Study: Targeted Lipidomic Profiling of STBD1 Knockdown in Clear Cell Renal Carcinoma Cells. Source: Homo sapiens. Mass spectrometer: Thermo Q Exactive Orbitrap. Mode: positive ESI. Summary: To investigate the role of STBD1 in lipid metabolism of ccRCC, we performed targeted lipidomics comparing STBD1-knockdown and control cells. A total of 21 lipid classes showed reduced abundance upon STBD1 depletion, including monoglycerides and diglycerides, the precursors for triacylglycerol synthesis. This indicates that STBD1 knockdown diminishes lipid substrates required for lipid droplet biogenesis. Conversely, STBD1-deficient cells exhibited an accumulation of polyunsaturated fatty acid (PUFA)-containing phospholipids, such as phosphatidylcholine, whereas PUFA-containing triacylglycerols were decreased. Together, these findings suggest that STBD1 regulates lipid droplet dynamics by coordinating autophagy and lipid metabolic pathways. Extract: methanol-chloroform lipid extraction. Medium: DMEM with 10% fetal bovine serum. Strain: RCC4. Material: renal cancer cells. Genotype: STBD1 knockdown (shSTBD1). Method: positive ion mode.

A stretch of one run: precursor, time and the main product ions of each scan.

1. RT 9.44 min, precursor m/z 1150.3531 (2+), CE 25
mz=86.097 int=29 / mz=146.982 int=100 / mz=573.490 int=18 / mz=599.501 int=32 / mz=600.505 int=25 / mz=697.476 int=15 / mz=698.481 int=14 / mz=723.500 int=23 / mz=724.501 int=21 / mz=756.548 int=25 / mz=757.555 int=24 / mz=782.568 int=52 / mz=783.572 int=48 / mz=784.570 int=15

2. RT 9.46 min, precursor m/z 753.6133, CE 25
mz=85.102 int=3 / mz=86.097 int=4 / mz=184.073 int=100 / mz=612.544 int=7 / mz=753.613 int=3

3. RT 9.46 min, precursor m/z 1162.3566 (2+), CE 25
mz=86.097 int=31 / mz=86.952 int=6 / mz=146.982 int=76 / mz=198.089 int=4 / mz=577.520 int=17 / mz=578.522 int=5 / mz=599.502 int=51 / mz=600.505 int=22 / mz=723.494 int=53 / mz=724.497 int=20 / mz=782.567 int=100 / mz=783.571 int=47 / mz=784.575 int=5 / mz=1543.150 int=4

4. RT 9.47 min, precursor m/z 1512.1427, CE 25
mz=86.097 int=5 / mz=146.982 int=2 / mz=184.074 int=100 / mz=760.585 int=16 / mz=782.564 int=3

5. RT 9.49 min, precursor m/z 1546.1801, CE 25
mz=86.097 int=5 / mz=125.000 int=2 / mz=184.073 int=100 / mz=198.089 int=2 / mz=760.585 int=7 / mz=786.601 int=8 / mz=1546.178 int=2

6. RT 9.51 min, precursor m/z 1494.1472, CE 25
mz=86.097 int=4 / mz=184.074 int=100 / mz=734.569 int=8 / mz=760.585 int=9 / mz=1494.149 int=4

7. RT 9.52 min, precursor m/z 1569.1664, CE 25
mz=86.097 int=47 / mz=146.982 int=100 / mz=184.074 int=17 / mz=599.502 int=31 / mz=600.506 int=20 / mz=625.517 int=32 / mz=626.521 int=24 / mz=723.494 int=26 / mz=749.510 int=21 / mz=750.513 int=18 / mz=782.568 int=45 / mz=783.571 int=40 / mz=808.583 int=43 / mz=809.587 int=42

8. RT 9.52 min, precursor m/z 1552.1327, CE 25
mz=86.097 int=7 / mz=146.982 int=3 / mz=184.074 int=100 / mz=760.586 int=13

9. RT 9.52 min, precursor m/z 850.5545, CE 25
mz=86.097 int=22 / mz=86.952 int=5 / mz=146.982 int=72 / mz=184.074 int=11 / mz=330.268 int=2 / mz=476.339 int=3 / mz=577.521 int=20 / mz=594.768 int=2 / mz=599.406 int=4 / mz=599.501 int=60 / mz=723.493 int=52 / mz=782.428 int=4 / mz=782.568 int=100 / mz=836.629 int=3

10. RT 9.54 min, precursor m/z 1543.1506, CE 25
mz=86.097 int=43 / mz=86.952 int=5 / mz=146.982 int=100 / mz=184.074 int=10 / mz=198.089 int=11 / mz=577.520 int=17 / mz=578.523 int=12 / mz=599.502 int=51 / mz=600.505 int=36 / mz=723.494 int=40 / mz=724.498 int=33 / mz=782.568 int=83 / mz=783.571 int=81 / mz=1543.149 int=8

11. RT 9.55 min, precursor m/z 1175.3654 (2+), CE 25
mz=86.097 int=44 / mz=146.982 int=100 / mz=577.521 int=14 / mz=599.502 int=49 / mz=600.505 int=17 / mz=625.517 int=28 / mz=626.520 int=11 / mz=723.494 int=46 / mz=724.496 int=21 / mz=749.508 int=22 / mz=782.568 int=81 / mz=783.570 int=47 / mz=808.583 int=44 / mz=809.586 int=24

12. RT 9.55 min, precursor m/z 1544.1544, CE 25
mz=86.097 int=60 / mz=146.982 int=100 / mz=184.074 int=64 / mz=198.089 int=23 / mz=577.520 int=16 / mz=578.525 int=16 / mz=599.503 int=33 / mz=600.505 int=45 / mz=601.510 int=16 / mz=723.495 int=27 / mz=724.496 int=39 / mz=782.566 int=48 / mz=783.571 int=80 / mz=784.574 int=47

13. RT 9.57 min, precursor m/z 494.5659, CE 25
mz=97.483 int=3 / mz=494.566 int=100

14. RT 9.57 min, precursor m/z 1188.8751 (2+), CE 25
mz=86.097 int=47 / mz=146.982 int=100 / mz=599.502 int=25 / mz=600.503 int=13 / mz=603.535 int=14 / mz=625.517 int=57 / mz=626.520 int=20 / mz=723.494 int=24 / mz=749.509 int=44 / mz=750.511 int=20 / mz=782.568 int=50 / mz=783.569 int=22 / mz=808.583 int=89 / mz=809.586 int=45

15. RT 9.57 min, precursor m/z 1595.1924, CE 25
mz=86.097 int=15 / mz=146.982 int=22 / mz=184.074 int=100 / mz=198.089 int=4 / mz=625.517 int=8 / mz=626.520 int=11 / mz=627.524 int=4 / mz=749.509 int=5 / mz=750.513 int=7 / mz=751.515 int=3 / mz=786.601 int=5 / mz=808.582 int=10 / mz=809.586 int=15 / mz=810.593 int=14

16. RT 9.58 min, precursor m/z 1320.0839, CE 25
mz=86.097 int=39 / mz=86.952 int=6 / mz=121.890 int=5 / mz=146.982 int=85 / mz=467.262 int=4 / mz=577.516 int=16 / mz=599.502 int=61 / mz=653.206 int=4 / mz=723.493 int=63 / mz=773.902 int=4 / mz=782.567 int=100 / mz=961.074 int=4

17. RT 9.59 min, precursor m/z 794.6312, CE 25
mz=86.097 int=4 / mz=184.073 int=100 / mz=653.548 int=3 / mz=794.627 int=4

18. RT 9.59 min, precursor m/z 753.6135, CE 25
mz=86.097 int=4 / mz=184.074 int=100 / mz=753.613 int=3

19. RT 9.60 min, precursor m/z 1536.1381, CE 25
mz=86.097 int=5 / mz=184.074 int=100 / mz=786.600 int=12

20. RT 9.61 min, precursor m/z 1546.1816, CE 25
mz=86.097 int=5 / mz=184.074 int=100 / mz=185.077 int=6 / mz=760.585 int=5 / mz=761.589 int=4 / mz=786.600 int=4 / mz=787.604 int=5

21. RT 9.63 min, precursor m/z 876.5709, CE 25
mz=86.097 int=30 / mz=109.102 int=3 / mz=146.982 int=87 / mz=265.252 int=3 / mz=467.254 int=3 / mz=504.344 int=2 / mz=603.535 int=22 / mz=625.517 int=69 / mz=749.509 int=54 / mz=808.583 int=100

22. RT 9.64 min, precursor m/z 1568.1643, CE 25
mz=86.097 int=48 / mz=86.952 int=5 / mz=146.982 int=100 / mz=184.073 int=9 / mz=198.089 int=13 / mz=577.520 int=15 / mz=599.501 int=51 / mz=603.536 int=15 / mz=625.517 int=51 / mz=723.494 int=37 / mz=749.509 int=41 / mz=782.567 int=86 / mz=808.583 int=83 / mz=1568.162 int=11

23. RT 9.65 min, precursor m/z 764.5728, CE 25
mz=85.102 int=2 / mz=86.097 int=3 / mz=102.128 int=100 / mz=184.074 int=37 / mz=185.077 int=15 / mz=186.078 int=17 / mz=187.081 int=4 / mz=378.277 int=2 / mz=387.290 int=9 / mz=623.540 int=3

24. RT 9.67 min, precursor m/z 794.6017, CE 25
mz=86.097 int=4 / mz=184.074 int=100 / mz=653.549 int=3

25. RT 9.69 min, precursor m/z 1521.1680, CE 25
mz=86.097 int=5 / mz=97.483 int=2 / mz=146.982 int=2 / mz=184.074 int=100 / mz=185.077 int=6 / mz=760.584 int=5 / mz=761.589 int=7

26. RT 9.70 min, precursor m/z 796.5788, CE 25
mz=86.097 int=6 / mz=146.982 int=4 / mz=184.074 int=100 / mz=185.077 int=2

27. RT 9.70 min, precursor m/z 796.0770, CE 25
mz=86.097 int=7 / mz=146.982 int=7 / mz=184.074 int=100 / mz=185.077 int=4

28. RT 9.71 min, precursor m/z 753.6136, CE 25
mz=86.097 int=4 / mz=184.074 int=100 / mz=753.606 int=6

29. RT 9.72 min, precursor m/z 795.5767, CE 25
mz=86.097 int=8 / mz=146.982 int=13 / mz=184.073 int=100 / mz=185.077 int=13 / mz=599.501 int=4 / mz=625.517 int=4 / mz=723.499 int=2 / mz=749.513 int=2 / mz=782.565 int=3

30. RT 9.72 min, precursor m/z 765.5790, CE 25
mz=102.128 int=100 / mz=103.132 int=13 / mz=184.073 int=10 / mz=185.077 int=3

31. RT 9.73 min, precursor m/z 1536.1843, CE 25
mz=86.097 int=31 / mz=89.843 int=6 / mz=97.485 int=5 / mz=146.982 int=70 / mz=184.073 int=52 / mz=599.501 int=4 / mz=603.535 int=16 / mz=625.517 int=63 / mz=626.519 int=4 / mz=723.488 int=4 / mz=749.509 int=51 / mz=782.564 int=6 / mz=808.583 int=100 / mz=809.590 int=8

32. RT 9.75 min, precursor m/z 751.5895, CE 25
mz=81.071 int=1 / mz=88.113 int=40 / mz=89.116 int=5 / mz=93.071 int=2 / mz=95.086 int=2 / mz=131.086 int=2 / mz=184.073 int=9 / mz=185.078 int=2 / mz=186.079 int=2 / mz=359.259 int=5 / mz=360.262 int=5 / mz=392.292 int=3 / mz=393.295 int=2 / mz=751.589 int=100

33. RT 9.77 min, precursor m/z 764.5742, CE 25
mz=102.128 int=100 / mz=184.073 int=3

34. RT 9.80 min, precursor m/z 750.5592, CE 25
mz=88.113 int=100 / mz=184.074 int=3

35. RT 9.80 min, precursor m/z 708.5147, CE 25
mz=184.073 int=3 / mz=439.203 int=13 / mz=495.266 int=91 / mz=551.329 int=100 / mz=607.392 int=90 / mz=663.454 int=59

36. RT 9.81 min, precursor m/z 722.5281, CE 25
mz=184.073 int=3 / mz=439.204 int=12 / mz=495.266 int=92 / mz=551.329 int=100 / mz=581.533 int=2 / mz=607.392 int=96 / mz=663.455 int=65 / mz=722.529 int=3

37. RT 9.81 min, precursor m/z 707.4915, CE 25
mz=86.097 int=4 / mz=125.000 int=2 / mz=184.074 int=100 / mz=185.077 int=18 / mz=439.203 int=2 / mz=495.265 int=27 / mz=496.269 int=13 / mz=551.329 int=31 / mz=552.334 int=12 / mz=607.391 int=28 / mz=608.393 int=15 / mz=663.456 int=15 / mz=664.457 int=8 / mz=707.485 int=3

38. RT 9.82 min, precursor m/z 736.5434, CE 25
mz=86.097 int=3 / mz=184.074 int=100 / mz=185.077 int=28 / mz=186.078 int=11 / mz=439.204 int=7 / mz=495.266 int=40 / mz=551.330 int=45 / mz=607.392 int=42 / mz=643.747 int=3 / mz=643.847 int=2 / mz=663.454 int=23

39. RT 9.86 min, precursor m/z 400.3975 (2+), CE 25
mz=85.077 int=2 / mz=97.483 int=2 / mz=100.095 int=1 / mz=100.101 int=1 / mz=123.092 int=1 / mz=207.160 int=1 / mz=238.676 int=1 / mz=278.197 int=4 / mz=400.398 int=100 / mz=522.598 int=4 / mz=547.501 int=1

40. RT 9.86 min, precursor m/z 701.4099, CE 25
mz=77.935 int=6 / mz=126.973 int=2 / mz=184.074 int=5 / mz=187.847 int=2 / mz=306.182 int=2 / mz=338.276 int=2 / mz=597.982 int=2 / mz=667.442 int=2 / mz=701.409 int=100

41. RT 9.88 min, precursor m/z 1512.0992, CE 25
mz=95.086 int=9 / mz=120.967 int=24 / mz=164.008 int=59 / mz=184.073 int=19 / mz=341.306 int=26 / mz=603.535 int=100 / mz=604.537 int=10 / mz=625.516 int=12 / mz=626.521 int=17 / mz=627.534 int=86 / mz=724.495 int=11 / mz=766.536 int=21 / mz=767.539 int=38 / mz=768.544 int=23

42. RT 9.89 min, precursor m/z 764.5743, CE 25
mz=102.128 int=100

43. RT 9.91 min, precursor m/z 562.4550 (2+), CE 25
mz=160.043 int=100 / mz=176.071 int=15 / mz=217.064 int=31 / mz=220.043 int=12 / mz=233.129 int=8 / mz=335.107 int=12 / mz=395.406 int=22 / mz=474.425 int=22 / mz=474.927 int=9 / mz=482.937 int=35 / mz=483.440 int=13 / mz=789.804 int=47 / mz=790.801 int=15 / mz=964.865 int=24

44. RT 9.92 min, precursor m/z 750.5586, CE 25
mz=88.113 int=100 / mz=184.074 int=8 / mz=185.077 int=2

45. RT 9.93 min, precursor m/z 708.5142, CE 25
mz=88.931 int=2 / mz=184.074 int=14 / mz=185.078 int=5 / mz=186.077 int=2 / mz=421.706 int=2 / mz=439.202 int=11 / mz=495.266 int=81 / mz=496.265 int=2 / mz=551.329 int=95 / mz=552.328 int=3 / mz=607.292 int=3 / mz=607.392 int=100 / mz=663.454 int=56

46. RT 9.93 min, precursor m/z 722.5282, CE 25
mz=86.097 int=4 / mz=167.020 int=5 / mz=184.074 int=51 / mz=185.076 int=20 / mz=186.078 int=11 / mz=324.200 int=4 / mz=369.147 int=5 / mz=439.205 int=10 / mz=495.266 int=80 / mz=550.763 int=5 / mz=551.328 int=92 / mz=607.392 int=100 / mz=663.454 int=54 / mz=722.528 int=9

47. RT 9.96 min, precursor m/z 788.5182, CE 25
mz=86.097 int=5 / mz=167.980 int=3 / mz=184.074 int=100 / mz=185.077 int=24 / mz=186.078 int=9 / mz=441.238 int=3 / mz=506.261 int=3 / mz=788.510 int=21

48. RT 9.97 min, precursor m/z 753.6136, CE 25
mz=86.097 int=4 / mz=184.074 int=100 / mz=753.612 int=3

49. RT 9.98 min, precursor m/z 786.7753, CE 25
mz=86.097 int=4 / mz=184.073 int=100 / mz=786.769 int=3

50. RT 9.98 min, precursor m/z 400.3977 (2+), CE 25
mz=85.077 int=3 / mz=97.481 int=5 / mz=106.559 int=1 / mz=108.363 int=1 / mz=118.434 int=1 / mz=123.092 int=2 / mz=129.499 int=1 / mz=150.381 int=1 / mz=207.162 int=1 / mz=278.198 int=3 / mz=400.398 int=100 / mz=439.517 int=1 / mz=522.595 int=3

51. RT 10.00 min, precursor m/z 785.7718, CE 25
mz=86.097 int=5 / mz=123.092 int=10 / mz=184.073 int=100 / mz=221.140 int=9 / mz=522.597 int=6 / mz=785.772 int=62

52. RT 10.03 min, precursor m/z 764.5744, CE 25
mz=102.128 int=100 / mz=184.073 int=4 / mz=500.394 int=4

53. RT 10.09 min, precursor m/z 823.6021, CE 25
mz=86.097 int=11 / mz=125.000 int=2 / mz=146.982 int=19 / mz=184.074 int=100 / mz=185.077 int=13 / mz=618.554 int=4 / mz=640.536 int=12 / mz=764.528 int=7 / mz=823.611 int=10

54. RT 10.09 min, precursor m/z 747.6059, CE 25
mz=86.097 int=4 / mz=184.074 int=100 / mz=185.077 int=17 / mz=186.078 int=4 / mz=747.609 int=3

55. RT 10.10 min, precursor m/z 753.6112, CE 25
mz=86.097 int=4 / mz=184.074 int=100 / mz=389.305 int=3 / mz=390.309 int=5 / mz=753.606 int=59

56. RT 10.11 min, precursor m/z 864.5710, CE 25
mz=86.097 int=20 / mz=146.982 int=47 / mz=184.073 int=100 / mz=185.077 int=3 / mz=591.535 int=12 / mz=613.518 int=39 / mz=737.393 int=2 / mz=737.510 int=32 / mz=796.585 int=66

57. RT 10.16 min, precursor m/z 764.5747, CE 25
mz=102.128 int=100 / mz=184.073 int=4

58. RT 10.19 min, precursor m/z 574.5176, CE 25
mz=186.834 int=1 / mz=197.250 int=1 / mz=385.383 int=1 / mz=574.518 int=100

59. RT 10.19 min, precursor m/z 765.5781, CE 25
mz=102.128 int=100 / mz=103.131 int=14 / mz=184.074 int=2

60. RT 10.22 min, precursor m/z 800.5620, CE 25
mz=86.097 int=4 / mz=184.074 int=100

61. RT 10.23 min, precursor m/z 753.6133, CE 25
mz=81.071 int=2 / mz=86.097 int=4 / mz=95.086 int=2 / mz=184.074 int=100 / mz=361.274 int=5 / mz=362.277 int=6 / mz=392.292 int=3 / mz=393.297 int=2

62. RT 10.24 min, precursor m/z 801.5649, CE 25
mz=86.097 int=4 / mz=164.009 int=2 / mz=184.074 int=100 / mz=185.077 int=13 / mz=758.518 int=2

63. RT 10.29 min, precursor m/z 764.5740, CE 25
mz=102.128 int=100 / mz=184.074 int=7 / mz=500.394 int=3

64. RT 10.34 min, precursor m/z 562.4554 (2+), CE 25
mz=114.038 int=8 / mz=160.043 int=100 / mz=176.071 int=8 / mz=217.064 int=22 / mz=220.043 int=8 / mz=335.106 int=7 / mz=482.937 int=35 / mz=483.440 int=14 / mz=562.453 int=15 / mz=715.722 int=7 / mz=789.804 int=30 / mz=790.806 int=9 / mz=964.866 int=28 / mz=965.870 int=11

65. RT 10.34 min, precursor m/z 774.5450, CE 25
mz=86.097 int=4 / mz=164.008 int=3 / mz=184.074 int=100 / mz=185.077 int=9 / mz=186.078 int=3 / mz=731.499 int=4

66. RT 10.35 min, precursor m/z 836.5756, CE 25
mz=85.102 int=3 / mz=86.097 int=22 / mz=146.982 int=29 / mz=184.074 int=100 / mz=185.078 int=3 / mz=272.057 int=3 / mz=282.736 int=3 / mz=563.538 int=13 / mz=585.521 int=12 / mz=653.537 int=8 / mz=709.513 int=57 / mz=753.847 int=3 / mz=768.587 int=59 / mz=777.518 int=5

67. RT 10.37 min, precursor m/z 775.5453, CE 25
mz=86.097 int=5 / mz=120.966 int=6 / mz=125.000 int=2 / mz=146.982 int=2 / mz=164.009 int=9 / mz=184.074 int=100 / mz=185.077 int=16 / mz=186.078 int=5 / mz=634.526 int=5 / mz=732.503 int=10 / mz=775.549 int=6

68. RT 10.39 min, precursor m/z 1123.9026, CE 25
mz=123.092 int=7 / mz=124.879 int=5 / mz=208.144 int=6 / mz=223.155 int=11 / mz=225.171 int=20 / mz=565.640 int=12 / mz=715.718 int=19 / mz=789.804 int=14 / mz=815.782 int=24 / mz=944.849 int=6 / mz=964.865 int=8 / mz=1045.925 int=67 / mz=1079.913 int=34 / mz=1123.903 int=100

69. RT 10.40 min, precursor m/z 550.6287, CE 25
mz=439.203 int=1 / mz=550.629 int=100

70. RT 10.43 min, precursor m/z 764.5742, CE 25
mz=102.128 int=100 / mz=184.073 int=22 / mz=185.077 int=5 / mz=186.078 int=3

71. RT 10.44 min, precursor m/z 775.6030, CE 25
mz=86.097 int=8 / mz=120.966 int=8 / mz=125.000 int=2 / mz=146.982 int=8 / mz=164.008 int=12 / mz=184.074 int=100 / mz=185.077 int=17 / mz=186.078 int=5 / mz=592.530 int=5 / mz=634.525 int=7 / mz=716.522 int=3 / mz=732.502 int=15

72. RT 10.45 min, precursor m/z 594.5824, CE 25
mz=88.076 int=2 / mz=160.044 int=1 / mz=283.263 int=34 / mz=325.331 int=2 / mz=338.342 int=40 / mz=338.383 int=2 / mz=356.352 int=2 / mz=428.062 int=1 / mz=594.581 int=100

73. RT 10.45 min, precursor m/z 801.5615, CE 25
mz=86.097 int=5 / mz=120.966 int=8 / mz=164.009 int=9 / mz=184.074 int=100 / mz=185.077 int=14 / mz=660.541 int=6 / mz=758.518 int=10 / mz=801.553 int=8

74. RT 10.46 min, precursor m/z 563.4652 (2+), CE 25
mz=83.086 int=7 / mz=85.102 int=5 / mz=95.086 int=2 / mz=97.102 int=8 / mz=97.485 int=3 / mz=111.117 int=3 / mz=160.043 int=12 / mz=217.065 int=2 / mz=483.946 int=3 / mz=563.465 int=100 / mz=790.804 int=3 / mz=791.809 int=3 / mz=965.869 int=3 / mz=966.869 int=3

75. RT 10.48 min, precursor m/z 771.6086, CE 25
mz=86.097 int=7 / mz=95.086 int=2 / mz=124.999 int=2 / mz=146.982 int=5 / mz=184.074 int=100 / mz=185.077 int=12 / mz=341.305 int=3 / mz=630.555 int=18 / mz=712.517 int=6 / mz=771.605 int=5

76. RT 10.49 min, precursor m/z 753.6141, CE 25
mz=79.055 int=4 / mz=81.071 int=4 / mz=86.097 int=4 / mz=91.055 int=5 / mz=95.086 int=5 / mz=105.070 int=3 / mz=119.086 int=5 / mz=121.102 int=3 / mz=184.074 int=100 / mz=203.179 int=5 / mz=361.274 int=19 / mz=362.277 int=21 / mz=392.292 int=9 / mz=393.296 int=8

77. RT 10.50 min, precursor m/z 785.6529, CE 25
mz=86.097 int=24 / mz=87.100 int=2 / mz=95.086 int=2 / mz=146.982 int=67 / mz=147.985 int=3 / mz=162.956 int=2 / mz=184.073 int=100 / mz=580.538 int=15 / mz=601.516 int=4 / mz=602.520 int=27 / mz=726.511 int=21

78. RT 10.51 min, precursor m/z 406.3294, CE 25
mz=102.893 int=8 / mz=148.873 int=10 / mz=247.898 int=8 / mz=360.324 int=89 / mz=364.679 int=7 / mz=406.329 int=100

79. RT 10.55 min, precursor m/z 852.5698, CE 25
mz=86.097 int=30 / mz=146.982 int=85 / mz=162.956 int=8 / mz=184.073 int=52 / mz=441.244 int=2 / mz=579.536 int=23 / mz=601.517 int=51 / mz=725.388 int=3 / mz=725.509 int=49 / mz=735.531 int=3 / mz=784.583 int=100 / mz=793.507 int=4 / mz=794.595 int=3

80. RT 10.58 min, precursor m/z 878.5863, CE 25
mz=86.097 int=24 / mz=90.067 int=5 / mz=146.982 int=70 / mz=605.551 int=19 / mz=627.533 int=57 / mz=751.525 int=50 / mz=810.598 int=100

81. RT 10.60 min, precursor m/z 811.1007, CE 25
mz=81.071 int=3 / mz=86.097 int=30 / mz=87.100 int=2 / mz=95.086 int=3 / mz=109.102 int=2 / mz=146.982 int=100 / mz=147.985 int=3 / mz=184.074 int=28 / mz=605.551 int=12 / mz=606.554 int=12 / mz=627.533 int=29 / mz=628.536 int=29 / mz=751.525 int=16 / mz=752.529 int=20

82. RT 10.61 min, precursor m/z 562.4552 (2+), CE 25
mz=114.037 int=11 / mz=123.092 int=8 / mz=160.043 int=100 / mz=176.071 int=7 / mz=217.064 int=24 / mz=220.042 int=9 / mz=482.936 int=22 / mz=483.439 int=10 / mz=562.453 int=10 / mz=565.638 int=8 / mz=789.804 int=27 / mz=790.800 int=8 / mz=964.867 int=35 / mz=965.867 int=8

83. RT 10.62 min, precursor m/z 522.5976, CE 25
mz=522.437 int=1 / mz=522.598 int=100 / mz=522.761 int=1

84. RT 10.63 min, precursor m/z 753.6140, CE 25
mz=86.097 int=4 / mz=184.074 int=100 / mz=361.274 int=3 / mz=362.277 int=4

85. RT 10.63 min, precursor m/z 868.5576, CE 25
mz=86.097 int=23 / mz=90.067 int=5 / mz=146.982 int=70 / mz=184.073 int=4 / mz=222.029 int=2 / mz=467.255 int=3 / mz=605.554 int=23 / mz=627.438 int=3 / mz=627.534 int=62 / mz=627.637 int=3 / mz=647.731 int=2 / mz=751.526 int=45 / mz=800.543 int=3 / mz=810.599 int=100

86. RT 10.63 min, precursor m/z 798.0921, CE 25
mz=86.097 int=8 / mz=125.000 int=2 / mz=146.982 int=13 / mz=184.074 int=100 / mz=185.077 int=9 / mz=601.515 int=3 / mz=627.530 int=2 / mz=656.571 int=10 / mz=657.572 int=4

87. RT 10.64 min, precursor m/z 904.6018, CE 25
mz=86.097 int=29 / mz=92.957 int=7 / mz=95.086 int=3 / mz=146.982 int=92 / mz=148.834 int=4 / mz=184.073 int=4 / mz=627.541 int=4 / mz=631.567 int=23 / mz=653.549 int=67 / mz=755.525 int=3 / mz=777.541 int=47 / mz=836.615 int=100 / mz=847.280 int=3 / mz=868.558 int=3

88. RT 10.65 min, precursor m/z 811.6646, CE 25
mz=86.097 int=33 / mz=87.100 int=3 / mz=95.086 int=3 / mz=146.982 int=100 / mz=147.985 int=5 / mz=184.074 int=86 / mz=468.259 int=2 / mz=605.552 int=4 / mz=606.554 int=22 / mz=627.534 int=9 / mz=628.536 int=58 / mz=751.525 int=3 / mz=752.528 int=41

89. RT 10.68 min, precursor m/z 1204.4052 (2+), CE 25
mz=86.097 int=27 / mz=90.067 int=5 / mz=146.982 int=69 / mz=198.089 int=5 / mz=605.551 int=15 / mz=606.553 int=4 / mz=627.533 int=47 / mz=628.536 int=18 / mz=751.526 int=47 / mz=752.528 int=17 / mz=810.599 int=100 / mz=811.602 int=44 / mz=812.607 int=5 / mz=1599.223 int=5

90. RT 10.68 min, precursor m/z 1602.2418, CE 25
mz=86.097 int=9 / mz=125.000 int=2 / mz=146.982 int=8 / mz=184.074 int=100 / mz=198.089 int=3 / mz=627.536 int=5 / mz=751.524 int=3 / mz=788.618 int=7 / mz=810.598 int=6 / mz=811.601 int=2 / mz=812.611 int=2 / mz=814.635 int=8 / mz=1602.230 int=3

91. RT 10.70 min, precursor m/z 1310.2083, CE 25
mz=86.097 int=4 / mz=184.074 int=100 / mz=788.617 int=16
